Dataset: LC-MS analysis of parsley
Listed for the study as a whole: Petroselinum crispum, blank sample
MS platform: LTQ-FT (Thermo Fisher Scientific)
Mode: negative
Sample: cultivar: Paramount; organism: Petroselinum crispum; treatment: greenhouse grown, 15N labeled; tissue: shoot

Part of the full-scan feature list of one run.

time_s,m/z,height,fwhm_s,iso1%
2968,383.1347,1.3e6,20,20
2968,855.2550,8.2e5,20,39
2968,1077.2694,2.5e5,21,42
2968,427.1245,2.0e5,20,-
2972,491.2133,2.5e5,25,24
2982,649.1392,1.5e6,64,33
2982,1415.2946,4.4e5,23,75
2987,605.1511,1.1e6,64,30
2987,1385.2859,2.8e5,25,81
2987,1163.2675,1.8e5,21,63
2991,735.1407,1.1e7,25,35
2991,647.1617,3.2e6,21,34
2991,1471.2864,5.4e5,17,89
2991,1103.2174,4.6e5,17,101
2991,587.1410,3.1e5,25,34
2991,1060.2155,2.5e5,17,95
2991,1471.7887,1.8e5,12,271
2991,1428.2867,1.6e5,21,115
2995,565.2145,3.0e5,21,26
2995,511.1457,2.5e5,21,26
2995,521.2245,1.7e5,17,-
2999,663.1937,4.5e5,20,35
2999,635.2574,1.7e5,20,-
2999,709.1992,1.6e5,20,-
3003,821.2143,3.0e5,20,38
3012,493.2290,1.0e6,23,24
3012,447.2240,6.9e5,23,23
3012,1097.3742,1.9e5,23,62
3015,711.3073,5.7e5,22,34
3015,467.2135,3.9e5,18,21
3015,1183.3715,1.6e5,18,59
3015,667.3185,1.5e5,22,32
3019,691.1512,4.2e5,22,37
3019,489.1978,1.9e5,22,25
3022,681.3700,1.8e5,22,40
3029,1167.2444,4.2e5,28,56
3032,935.2808,2.3e5,18,48
3034,1035.2032,7.3e6,18,54
3034,473.1092,1.6e6,25,24
3034,517.0989,1.4e6,22,-
